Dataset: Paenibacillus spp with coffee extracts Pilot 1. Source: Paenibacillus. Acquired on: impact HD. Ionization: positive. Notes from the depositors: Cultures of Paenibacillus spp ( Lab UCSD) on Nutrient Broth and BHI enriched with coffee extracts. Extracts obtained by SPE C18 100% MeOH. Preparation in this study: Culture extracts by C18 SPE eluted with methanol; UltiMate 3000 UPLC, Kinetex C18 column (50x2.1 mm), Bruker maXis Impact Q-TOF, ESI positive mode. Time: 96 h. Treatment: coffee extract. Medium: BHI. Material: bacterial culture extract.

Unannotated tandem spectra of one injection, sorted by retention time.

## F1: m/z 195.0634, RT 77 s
strong (>30%): 138.0347
medium (5-30%): 72.8936 83.0193 98.0218 98.9370 109.0034 110.0353 123.0094 132.9259 139.0377 150.9382 195.0634
weak (<5%): 69.0010 70.0202 111.0369 124.0781 142.9234 154.0438

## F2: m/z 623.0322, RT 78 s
strong (>30%): 477.9845 540.0035 558.0148 623.0313
medium (5-30%): 287.9334 289.9272 331.9405 351.9486 353.9458 393.9618 413.9699 415.9648 455.9802 457.9775 475.9891 541.0052
weak (<5%): 269.9200 395.9571

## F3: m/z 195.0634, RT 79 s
strong (>30%): 110.0353 138.0344
medium (5-30%): 70.0215 83.0189 98.0212 123.0092 132.9258 139.0376 150.9391 154.0438 195.0638
weak (<5%): 69.0012 72.8923 98.9373 109.0022 111.0385 124.0777 142.9244

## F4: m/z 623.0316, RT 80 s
strong (>30%): 477.9837 540.0033 558.0137 623.0314
medium (5-30%): 269.9207 289.9279 331.9414 351.9479 393.9624 413.9687 415.9649 455.9814 457.9772 475.9886 541.0057
weak (<5%): 125.9577 291.9243 478.9839

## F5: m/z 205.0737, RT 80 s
strong (>30%): 103.0158 120.0463
medium (5-30%): 91.0148 94.9695 105.0332 114.0063 117.0205 121.0498 130.0337 131.0170 132.0461 133.0511 134.9473 145.0442 145.9489 148.0461 160.9728 162.9883

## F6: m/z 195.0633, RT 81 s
strong (>30%): 138.0346
medium (5-30%): 83.0191 98.9361 110.0351 123.0089 132.9259 139.0373 150.9389 154.0434 195.0632
weak (<5%): 70.0212 72.0363 109.0048 111.0389 124.0130 124.0787 169.1052

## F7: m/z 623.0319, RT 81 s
strong (>30%): 477.9843 540.0031 558.0150 623.0319
medium (5-30%): 289.9274 331.9414 351.9474 393.9621 413.9693 415.9643 455.9821 457.9777 475.9877 541.0062
weak (<5%): 287.9325 290.9129 353.9445 395.9575

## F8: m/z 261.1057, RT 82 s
strong (>30%): 107.0125 136.0436 154.0441
medium (5-30%): 70.0205 91.0142 98.0219 98.9372 108.0158 113.0352 116.9507 119.0140 137.0466 147.0138 155.0516 182.9806 185.9675 200.9934 261.1052

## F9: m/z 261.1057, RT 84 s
strong (>30%): 107.0125 136.0438 154.0444
medium (5-30%): 70.0209 91.0145 98.0216 98.9377 108.0158 113.0353 116.9506 119.0147 137.0446 147.0140 153.0363 155.0517 188.0823 200.9937 261.1049

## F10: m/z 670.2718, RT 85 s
strong (>30%): 280.0805
medium (5-30%): 261.1060 281.0826 335.0803
weak (<5%): 262.1067 282.0736 289.0865 317.0674 377.0944 410.1498 413.2606 460.5461 559.1847 622.0345 667.3457

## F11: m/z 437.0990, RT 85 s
strong (>30%): 317.0655 335.0793
medium (5-30%): 299.0559 300.0603 336.0822 359.0814 377.0920
weak (<5%): 98.9385 116.9537 176.9636 194.9737 212.9882 261.1088 318.0695 333.0363 337.0811 353.0873

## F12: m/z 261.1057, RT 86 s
strong (>30%): 107.0123 136.0434 154.0439
medium (5-30%): 70.0209 91.0145 98.0214 98.9374 108.0164 113.0351 116.9506 119.0141 137.0464 147.0136 153.0364 155.0516 188.0814 200.9936 261.1054
